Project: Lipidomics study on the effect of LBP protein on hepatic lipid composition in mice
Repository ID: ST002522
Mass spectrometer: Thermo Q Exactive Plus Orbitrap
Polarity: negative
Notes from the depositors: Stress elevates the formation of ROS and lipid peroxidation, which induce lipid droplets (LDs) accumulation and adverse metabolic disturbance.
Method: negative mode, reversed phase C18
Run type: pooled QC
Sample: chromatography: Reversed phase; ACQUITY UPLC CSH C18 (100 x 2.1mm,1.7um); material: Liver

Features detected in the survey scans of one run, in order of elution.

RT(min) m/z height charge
7.34 985.5252 9.6e4 1
7.34 594.4355 8.0e4 -
7.36 748.5136 6.3e5 1
7.36 839.5352 4.6e5 1
7.36 847.5504 2.8e5 -
7.36 749.5479 1.8e5 1
7.36 731.4873 1.0e5 -
7.41 866.5159 2.6e5 1
7.41 873.5523 1.5e5 -
7.41 780.4172 1.5e5 -
7.41 1133.6934 1.2e5 1
7.43 925.5073 9.0e5 1
7.43 712.4285 6.6e5 1
7.43 923.5965 5.1e5 1
7.43 456.1876 5.0e5 1
7.43 826.4052 4.2e5 -
7.43 729.4185 3.1e5 -
7.43 710.4772 2.9e5 1
7.43 993.4934 2.5e5 1
7.43 950.6175 2.3e5 -
7.43 702.3987 1.6e5 -
7.43 861.4910 1.4e5 -
7.43 887.6187 1.1e5 -
7.43 576.3314 1.1e5 -
7.46 933.6253 9.7e5 1
7.46 1119.7158 5.8e5 1
7.46 214.3797 5.0e5 2
7.46 812.5477 2.9e5 1
7.46 362.8753 2.6e5 1
7.46 214.6306 2.6e5 -
7.46 214.3863 2.3e5 -
7.46 491.3593 1.5e5 -
7.46 232.9314 1.4e5 -
7.46 757.5047 1.4e5 -
7.46 390.8704 1.4e5 -
7.46 214.6370 1.2e5 -
7.48 1687.0834 2.5e5 1
7.48 815.5429 1.9e5 -
7.48 301.2236 1.9e5 -
7.48 1010.5367 1.8e5 1
7.50 736.4926 1.4e6 1
7.50 942.5490 1.1e6 1
7.50 804.5189 6.0e5 1
7.50 218.6402 4.5e5 -
7.50 552.4634 2.7e5 -
7.50 1704.1222 2.7e5 1
7.50 218.8909 2.6e5 -
7.50 864.5329 2.0e5 1
7.50 218.6469 2.0e5 -
7.50 218.8977 1.1e5 -
7.50 836.5457 1.1e5 1
7.52 933.5354 9.7e4 -
7.55 602.4831 6.3e5 1
7.55 828.4800 6.0e5 1
7.55 1590.0508 1.8e5 1
7.55 669.4956 1.5e5 -
7.55 1541.0371 1.5e5 -
7.55 759.5178 9.7e4 -
7.57 797.5346 1.5e6 -
7.57 816.5178 3.7e5 1
7.57 786.5311 3.1e5 1
7.57 792.5136 2.3e5 -
7.57 233.1544 2.2e5 -
7.57 951.5238 2.1e5 1
7.57 206.1363 1.9e5 -
7.57 919.5544 1.5e5 -
7.57 423.3482 1.3e5 -
7.57 220.8838 1.3e5 -
7.57 896.4673 1.1e5 -
7.57 860.4177 1.1e5 -
7.57 206.3874 1.1e5 -
7.59 397.3322 3.1e5 1
7.59 870.5864 1.8e5 1
7.59 842.5553 1.7e5 -
7.59 771.5627 1.0e5 -
7.59 830.5332 8.4e4 -
7.59 638.4775 8.2e4 -
7.59 1604.0893 8.1e4 1
7.62 935.6409 4.5e5 1
7.62 842.5163 3.6e5 1
7.62 916.5324 3.0e5 1
7.62 925.6136 2.5e5 -
7.62 375.2903 1.4e5 -
7.62 832.5128 1.3e5 -
7.62 910.5047 1.1e5 -
7.64 901.5062 3.1e5 1
7.64 695.5110 1.7e5 1
7.64 646.5090 1.6e5 -
7.64 208.3798 1.3e5 -
7.64 739.5024 8.5e4 -
7.66 714.5070 2.2e5 1
7.66 815.5322 1.8e5 -
7.68 719.4870 6.7e5 1
7.68 873.5656 5.1e5 -
7.68 844.5708 2.1e5 1
7.68 690.5089 9.2e4 -
7.71 782.4982 1.0e6 -
7.71 892.5338 8.2e5 1
7.71 904.5322 3.0e5 -
7.71 924.5750 1.9e5 -
7.71 909.5510 1.5e5 1
7.71 209.1364 8.7e4 -
7.73 877.2160 1.1e6 1
7.73 710.4772 7.3e5 1
7.73 1189.7561 6.0e5 1
7.73 239.0594 3.7e5 -
7.73 806.5353 3.6e5 1
7.73 223.0279 3.2e5 -
7.73 936.5196 2.0e5 -
7.73 369.3371 1.5e5 -
7.75 868.5325 8.8e5 1
7.75 766.5023 6.2e5 1
7.75 200.1362 4.8e5 2
7.75 740.5233 3.5e5 1
7.75 1556.0897 3.0e5 1
7.75 200.3870 2.2e5 -
7.75 200.1421 2.0e5 -
7.75 301.2181 1.9e5 -
7.75 895.5368 1.7e5 -
7.75 784.5050 1.4e5 -
7.75 557.4575 1.3e5 -
7.75 200.3928 9.0e4 -
7.78 900.5768 7.3e5 1
7.78 765.5772 3.9e5 1
7.78 1542.0523 2.5e5 -
7.78 730.5037 1.9e5 -
7.80 918.5485 7.7e5 1
7.80 212.6401 5.1e5 -
7.80 854.4965 4.9e5 1
7.80 1657.1250 3.9e5 -
7.80 1592.0712 3.5e5 1
7.80 1606.1062 3.3e5 1
7.80 212.8910 2.6e5 -
7.80 780.5191 2.3e5 1
7.80 212.6467 2.2e5 2
7.80 886.4325 1.2e5 -
7.80 212.8972 1.1e5 -
7.80 709.4816 8.9e4 -
7.82 764.5235 4.4e5 1
7.82 790.5405 2.6e5 -
7.82 1631.1111 2.1e5 -
7.82 1567.0548 1.8e5 -
7.82 785.5354 1.5e5 -
7.82 206.3873 1.4e5 -
7.82 206.1424 1.4e5 -
7.82 840.5326 1.3e5 1
7.85 862.5609 1.4e6 1
7.85 792.5185 4.3e5 1
7.85 206.1364 2.8e5 -
7.85 1580.0914 2.7e5 1
7.85 1543.0572 2.5e5 1
7.85 847.5498 2.2e5 -
7.85 257.9389 8.9e4 -
7.85 243.1600 8.8e4 -
7.85 211.0971 8.6e4 -
7.85 698.4854 8.6e4 -
7.85 716.5241 8.2e4 -
7.85 216.0066 7.9e4 -
7.87 602.4831 1.0e6 1
7.87 783.5015 5.1e5 -
7.87 804.4801 4.0e5 1
7.87 301.2243 2.4e5 -
7.87 291.0411 8.4e4 -
7.89 782.5352 5.7e5 1
7.89 1516.0380 1.4e5 1
7.91 813.4906 4.6e5 -
7.91 828.4810 4.1e5 1
7.91 697.4817 1.3e5 -
7.91 390.8702 1.1e5 -
7.91 232.9314 9.2e4 -
7.94 686.4771 8.3e5 1
7.94 718.4823 2.3e5 -
7.94 223.1335 8.1e4 -
7.96 791.5327 4.5e5 1
7.96 742.5038 3.1e5 1
7.96 1527.0633 1.7e5 1
7.96 858.5659 1.4e5 -
7.96 217.0138 1.0e5 -
7.98 763.5613 1.0e6 1
7.98 1582.1067 2.9e5 1
7.98 301.2213 2.7e5 -
7.98 604.4955 2.5e5 -
7.98 1632.1191 1.7e5 1
7.98 956.5197 1.4e5 -
7.98 1676.1086 1.3e5 1
7.98 261.1342 8.9e4 -
8.01 206.6402 1.0e6 -
8.01 1608.1217 1.0e6 1
8.01 766.5400 7.2e5 1
8.01 206.8909 5.1e5 -
8.01 206.6464 4.2e5 -
8.01 900.5760 3.5e5 1
8.01 206.8971 2.1e5 -
8.01 836.5257 1.7e5 -
8.01 207.1419 1.3e5 -
8.01 1553.0771 1.2e5 1
8.01 1570.0673 9.1e4 -
8.03 778.5689 4.5e5 1
8.03 1530.0541 1.7e5 -
8.03 870.5866 1.6e5 -
8.03 818.5337 1.3e5 -
8.03 840.5173 1.1e5 -
8.03 816.4820 1.0e5 -
8.05 733.4815 9.6e5 1
8.05 1189.7560 6.7e5 1
8.05 962.5379 1.7e5 1
8.05 723.4972 1.6e5 -
8.05 886.5543 1.4e5 -
8.05 820.5148 1.1e5 -
8.05 768.5170 8.5e4 -
8.07 915.5997 1.4e6 1
8.07 961.6058 8.3e5 1
8.07 969.6108 7.3e5 1
8.07 1237.7770 5.4e5 1
8.07 1227.7479 4.5e5 -
8.07 1229.7505 3.1e5 -
8.07 780.4811 2.5e5 -
8.07 744.4979 1.2e5 -
8.07 843.5464 1.2e5 -
8.07 570.4746 9.3e4 -
8.10 926.5927 3.8e5 -
8.10 808.5123 3.0e5 1
8.10 216.9967 1.6e5 -
8.12 830.4952 6.0e5 1
8.12 860.5808 2.7e5 1
8.12 897.5513 2.3e5 1
8.12 1398.8105 2.0e5 1
8.12 784.5497 1.5e5 1
8.12 879.5828 1.4e5 -
8.14 491.3413 5.4e5 1
8.14 804.4804 3.2e5 1
8.14 759.4981 2.1e5 -
8.17 870.5467 2.3e5 -
8.17 1518.0545 2.2e5 1
8.17 1492.0370 1.9e5 1
8.17 741.5257 1.9e5 -
8.17 639.4964 1.6e5 -
8.17 742.5384 1.3e5 -
8.17 225.1128 1.1e5 -
8.17 1069.6711 8.1e4 -
8.17 559.4742 8.0e4 -
8.19 868.5325 1.4e6 -
8.19 797.5346 1.1e6 1
8.19 200.1362 7.6e5 -
8.19 1556.0901 7.0e5 1
8.19 200.3871 3.8e5 -
8.19 200.1421 2.9e5 -
8.19 936.5214 1.6e5 -
8.19 200.3929 1.5e5 -
8.19 1546.0802 1.4e5 -
8.19 792.5162 1.1e5 -
8.21 740.5502 6.1e5 -
8.21 902.5908 3.0e5 1
8.24 815.5315 1.4e6 1
8.24 1606.1065 5.9e5 1
8.24 206.9722 2.3e5 -
8.26 782.5349 4.7e5 -
8.28 212.8975 1.4e6 -
8.28 893.5693 3.3e5 -
8.28 414.2820 2.6e5 -
8.30 301.2231 9.6e5 -
8.30 414.0311 2.5e5 -
8.32 1544.0674 3.8e5 -
8.32 301.2177 3.3e5 -
8.37 687.5440 1.2e6 1
8.39 223.6376 1.3e6 -
8.39 1682.1375 1.2e6 1
8.39 219.1441 7.6e5 -
8.39 223.8886 7.3e5 -
8.39 944.5647 4.3e5 1
8.39 780.5179 4.0e5 -
8.39 859.5326 2.8e5 1
8.41 452.2782 1.0e6 -
8.41 778.5384 1.0e6 1
8.41 524.2784 9.2e5 1
8.41 797.5338 8.0e5 -
8.41 563.2284 7.8e5 -
8.41 698.4403 7.8e5 -
8.41 823.5503 7.7e5 -
8.41 714.4362 6.7e5 -
8.41 677.5001 6.6e5 -
8.41 694.4823 6.4e5 -
8.41 700.5289 6.3e5 -
8.41 806.4971 6.2e5 1
8.41 819.5267 6.1e5 -
8.41 716.5031 6.0e5 -
8.41 624.5212 5.6e5 -
8.41 223.6446 5.0e5 -
8.41 806.5366 5.0e5 1
8.41 766.5378 4.7e5 -
8.41 701.5340 4.7e5 -
8.41 219.3950 4.5e5 -
8.41 674.5134 4.4e5 -
8.41 562.2298 4.4e5 -
8.41 1708.1533 4.3e5 1
8.41 796.5158 4.0e5 -
8.41 219.1507 3.6e5 -
8.41 810.5291 3.4e5 -
8.41 377.2727 3.4e5 -
8.41 699.4787 3.2e5 -
8.41 559.4732 3.1e5 -
8.41 602.4831 2.7e5 -
8.41 804.5218 1.9e5 -
8.41 243.1595 1.4e5 -
8.43 691.5400 1.5e6 1
8.43 265.1478 1.2e6 1
8.43 906.6167 1.2e6 1
8.43 735.4974 9.1e5 -
8.43 208.0645 8.2e5 -
8.43 530.3537 7.5e5 -
8.43 478.2940 5.5e5 -
8.43 500.2785 5.2e5 -
8.43 658.4089 4.9e5 -
8.43 836.5824 4.6e5 -
8.43 820.5510 4.6e5 -
8.43 782.4974 4.5e5 -
8.43 674.4041 3.7e5 -
8.43 867.5535 3.7e5 1
8.43 575.3575 2.3e5 -
8.43 740.5480 2.2e5 -
8.46 586.5059 9.9e5 -
8.46 769.5027 5.8e5 -
8.46 864.5391 5.4e5 1
8.46 514.2755 5.0e5 -
8.46 561.2281 4.2e5 -
8.46 560.2289 3.5e5 -
8.46 604.4963 2.5e5 -
8.46 362.8754 1.7e5 -
8.46 390.8705 1.1e5 -
8.48 231.9313 1.5e6 -
8.48 505.3508 6.7e5 1
8.48 206.9723 5.5e5 -
8.48 857.5167 2.2e5 -
8.48 504.3546 1.9e5 -
8.50 631.3353 8.9e5 1
8.50 840.5775 2.0e5 -
8.52 732.4978 1.4e6 -
8.52 700.4928 1.4e6 1
8.52 760.5592 2.9e5 -
8.52 201.1127 1.1e5 -
8.54 902.5932 1.5e6 1
8.54 773.5817 9.1e5 1
8.56 818.5345 1.3e6 1
8.56 1558.1038 9.2e5 -
8.56 1632.1193 4.0e5 1
8.58 685.4822 1.4e6 1
8.58 826.1249 6.6e5 -
8.58 816.5583 3.7e5 -
8.61 723.4977 1.1e6 -
8.61 206.8971 1.1e6 -
8.65 221.6384 1.2e6 -
8.65 221.3943 1.1e6 -
8.65 221.6450 6.1e5 -
8.67 900.5647 1.4e6 -
8.67 301.2251 1.2e6 -
8.67 911.5681 1.1e6 -
8.67 762.8829 1.0e6 -
8.69 830.4964 9.9e5 1
8.71 746.5138 1.2e6 -
8.71 1634.1370 1.2e6 1
8.71 213.1441 9.7e5 -
8.73 231.9313 8.5e5 -
8.73 726.5087 5.2e5 -
8.75 301.2204 1.1e6 -
8.77 1611.1416 1.0e6 -
8.80 802.1383 9.0e5 1
8.80 802.9597 6.6e5 -
8.91 207.1441 1.5e6 -
8.91 1612.1493 1.0e6 -
8.91 768.5552 8.5e5 1
8.91 207.3950 7.0e5 -
8.91 207.1501 6.4e5 -
8.91 808.5493 4.7e5 -
8.93 425.3634 7.2e5 -
8.93 725.5144 3.9e5 -
8.93 837.5432 2.6e5 -
8.93 207.4007 2.5e5 -
8.95 1502.0197 7.2e5 1
8.95 838.4319 5.8e5 -
8.95 1529.0426 5.0e5 -
8.95 1528.0377 3.2e5 -
8.95 297.2433 2.1e5 -
8.97 301.2181 7.8e5 -
9.00 872.5672 9.3e5 -
9.02 864.4488 5.3e5 -
9.04 747.5652 3.1e5 -
9.04 800.5472 2.8e5 -
9.06 1548.0986 1.5e6 1
9.06 1572.0996 1.0e6 1
9.06 213.1444 2.6e5 -
9.11 896.5651 1.2e6 1
9.11 207.1441 8.4e5 -
9.11 1612.1490 4.5e5 -
9.11 801.5601 2.9e5 -
9.13 1480.0371 1.4e6 1
9.13 1454.0202 7.6e5 -
9.13 768.5584 7.2e5 1
9.13 728.5250 6.5e5 1
9.13 255.2327 2.8e5 -
9.13 233.1545 2.3e5 -
